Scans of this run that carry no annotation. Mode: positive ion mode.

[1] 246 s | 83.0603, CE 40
(56.0497 100)

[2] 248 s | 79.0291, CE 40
(52.0186 100) (57.1782 4) (79.0291 9)

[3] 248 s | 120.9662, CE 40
(62.9640 95) (63.5764 100)

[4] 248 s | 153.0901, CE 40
(59.0606 100)

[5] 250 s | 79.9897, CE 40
(50.4776 70) (52.5309 76) (52.5503 78) (67.5649 87) (76.8163 100)

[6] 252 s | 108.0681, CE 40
(58.6491 100) (60.1154 90) (60.1918 96) (64.8857 98)

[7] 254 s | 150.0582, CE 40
(56.0496 98) (81.9071 29) (104.0528 100) (133.0316 52)

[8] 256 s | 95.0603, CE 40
(54.0342 100) (55.4594 4) (74.5904 4) (76.8387 4) (84.0770 5) (95.0600 5)

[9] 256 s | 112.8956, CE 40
(58.9579 7) (95.0605 12) (107.9530 10) (112.8958 100)

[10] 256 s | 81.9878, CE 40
(54.0340 70) (55.0374 100) (64.9428 47)

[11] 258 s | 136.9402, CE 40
(119.1239 88) (134.1507 100)

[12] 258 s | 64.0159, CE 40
(54.6829 90) (55.7377 100)

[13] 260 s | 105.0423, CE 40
(56.7927 47) (64.0158 100) (95.1831 49) (102.0116 47)

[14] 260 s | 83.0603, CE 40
(55.3135 35) (56.0497 100) (63.7156 39) (67.1162 39) (67.3636 35) (67.6017 37) (72.3624 41) (73.0898 43)

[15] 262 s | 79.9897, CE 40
(52.2696 83) (53.3883 91) (53.6732 86) (54.9979 80) (59.2550 82) (61.9443 82) (62.0578 80) (63.4798 81) (67.2585 95) (68.7200 90) (69.1062 83) (69.2360 85) (70.2080 100) (71.2950 84) (71.3511 83) (73.5784 82) (73.9335 81) (75.3973 95)

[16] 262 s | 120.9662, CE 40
(79.9656 97) (106.9234 93) (107.1233 100)

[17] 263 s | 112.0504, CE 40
(95.0242 12) (112.0505 100)

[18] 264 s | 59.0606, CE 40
(50.8461 97) (51.1947 92) (53.8597 92) (55.9641 100)

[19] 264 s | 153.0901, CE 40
(59.0606 100)

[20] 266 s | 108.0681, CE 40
(72.0184 90) (87.8842 100) (97.0032 95)

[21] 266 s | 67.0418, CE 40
(58.5248 86) (67.0416 100)

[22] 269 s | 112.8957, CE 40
(85.0761 9) (95.0600 12) (112.8956 100)

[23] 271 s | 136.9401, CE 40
(53.5040 88) (80.2459 84) (82.5764 76) (90.7018 80) (114.2928 82) (122.6455 80) (131.1488 100)

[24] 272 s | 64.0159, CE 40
(57.1256 88) (60.6554 92) (61.1036 78) (62.0456 100)

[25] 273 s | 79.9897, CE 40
(53.6474 77) (58.0379 90) (63.3796 91) (64.4005 100) (66.7346 90)

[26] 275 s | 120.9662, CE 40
(51.7439 80) (61.6515 100) (63.6850 72) (113.3702 80) (115.7150 83)

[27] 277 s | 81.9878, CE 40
(54.0340 43) (55.0373 100) (65.0459 27)

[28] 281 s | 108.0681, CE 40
(59.6829 100)

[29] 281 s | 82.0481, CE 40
(50.0601 32) (55.0373 100) (57.2369 39) (61.1694 38) (63.1658 38) (63.6061 36) (82.0482 56)

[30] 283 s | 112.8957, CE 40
(67.0543 8) (95.0604 11) (106.8681 9) (112.8956 100)

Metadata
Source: Homo sapiens
Acquired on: Thermo Q Exactive Plus Orbitrap
Preparation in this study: CD163 magnetic bead isolation of myeloid cells, dried, reconstituted in 50% acetonitrile; HILIC XBridge Amide column, Q Exactive Plus, positive/negative polarity switching, m/z 70-850.
Clinical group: glioblastoma
Material: tumor-infiltrating myeloid cells
Sample: chromatography: HILIC; Water''s Xbridge amide (100 x 3mm, 3.5 um); treatment: Tumor
Project: Title: Myeloid cell-derived creatine in the hypoxic niche promotes glioblastoma growth
